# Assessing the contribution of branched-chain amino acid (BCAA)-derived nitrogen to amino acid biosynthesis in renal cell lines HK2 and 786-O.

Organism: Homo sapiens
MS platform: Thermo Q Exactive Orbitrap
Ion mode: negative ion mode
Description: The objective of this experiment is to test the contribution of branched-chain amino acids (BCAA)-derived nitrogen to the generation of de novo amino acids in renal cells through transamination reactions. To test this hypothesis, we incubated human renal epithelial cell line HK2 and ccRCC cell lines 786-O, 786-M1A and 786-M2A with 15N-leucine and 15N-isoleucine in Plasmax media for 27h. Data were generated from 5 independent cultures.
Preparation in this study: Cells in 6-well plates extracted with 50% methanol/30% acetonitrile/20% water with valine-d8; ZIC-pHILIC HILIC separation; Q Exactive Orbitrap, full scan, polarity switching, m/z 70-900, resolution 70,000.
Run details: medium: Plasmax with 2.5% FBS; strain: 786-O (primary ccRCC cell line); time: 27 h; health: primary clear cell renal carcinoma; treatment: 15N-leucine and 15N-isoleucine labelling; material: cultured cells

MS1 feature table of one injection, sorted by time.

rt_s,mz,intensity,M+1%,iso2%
93,409.222,2.8e5,30,-
93,526.292,2.8e5,32,-
93,459.223,2.1e5,24,-
93,235.133,2.1e5,-,-
93,291.159,1.9e5,-,-
93,429.079,1.8e5,-,-
93,736.529,1.4e5,-,-
93,247.169,1.3e5,-,-
93,207.087,1.0e5,-,-
93,362.172,9.8e4,-,-
93,429.212,9.4e4,-,-
93,359.164,8.6e4,-,-
93,413.217,8.1e4,-,-
93,597.303,8.0e4,-,-
93,499.217,7.4e4,-,-
93,467.264,6.4e4,-,-
93,263.164,6.3e4,-,-
93,610.334,6.1e4,-,-
93,429.248,6.0e4,-,-
93,96.984,5.0e4,-,-
93,530.323,5.0e4,-,-
94,500.277,5.1e5,29,-
94,524.277,4.7e5,28,-
94,464.313,2.6e5,30,-
94,447.214,2.4e5,28,30
94,633.374,2.3e5,41,-
94,490.228,2.2e5,32,-
94,735.528,1.8e5,-,-
94,299.025,1.5e5,-,-
94,305.175,1.0e5,-,-
94,645.281,8.3e4,-,-
94,313.164,7.3e4,-,-
94,463.209,7.3e4,-,-
94,223.097,6.6e4,-,-
94,323.198,6.0e4,-,-
94,456.223,5.5e4,-,-
94,317.160,5.3e4,-,-
95,478.292,4.0e5,26,-
95,480.308,2.4e5,-,-
95,475.169,1.9e5,-,-
95,143.915,1.9e5,-,-
95,462.297,1.4e5,-,-
95,506.223,1.2e5,-,-
95,502.293,1.1e5,-,-
95,247.081,8.5e4,-,-
95,395.164,6.9e4,-,-
95,488.212,5.5e4,-,-
95,491.164,5.3e4,-,-
97,582.340,3.0e5,33,-
97,329.160,3.0e5,-,-
97,436.282,2.7e5,32,-
97,584.356,1.7e5,47,-
97,239.092,1.7e5,-,-
97,262.144,1.5e5,-,-
97,568.361,1.1e5,-,-
97,167.037,1.0e5,-,-
97,498.261,8.6e4,-,-
97,373.141,8.5e4,-,-
97,151.076,7.3e4,-,-
97,153.091,6.9e4,-,-
97,111.008,6.1e4,-,-
97,566.347,5.5e4,-,-
97,167.071,5.4e4,-,-
97,222.157,4.7e4,-,-
98,242.175,3.3e5,-,-
98,402.176,2.7e5,20,-
98,494.324,1.5e5,-,-
98,540.329,1.5e5,29,-
98,526.313,1.5e5,-,-
98,307.165,1.2e5,-,-
98,375.156,1.1e5,-,-
98,197.081,9.2e4,-,-
98,452.277,8.8e4,-,-
98,233.081,7.3e4,-,-
98,193.086,7.3e4,-,-
98,237.114,6.0e4,-,-
98,397.197,5.6e4,-,-
98,554.309,5.6e4,-,-
98,275.113,5.2e4,-,-
99,248.972,6.7e5,-,-
99,556.324,3.4e5,34,-
99,477.166,2.0e5,30,-
99,385.149,1.5e5,-,-
99,219.166,1.0e5,-,-
99,355.175,8.6e4,-,-
99,337.905,7.1e4,-,-
99,195.102,6.4e4,-,-
99,369.191,6.3e4,-,-
99,328.154,5.9e4,-,-
99,229.107,5.7e4,-,-
99,191.128,4.9e4,-,-
101,188.074,3.3e5,-,-
101,171.102,1.8e5,-,-
101,353.160,1.7e5,-,-
101,245.096,1.5e5,-,-
101,198.864,6.0e4,-,-
101,225.007,5.5e4,-,-
101,211.060,5.4e4,-,-
101,185.117,5.2e4,-,-
102,387.165,5.5e5,-,-
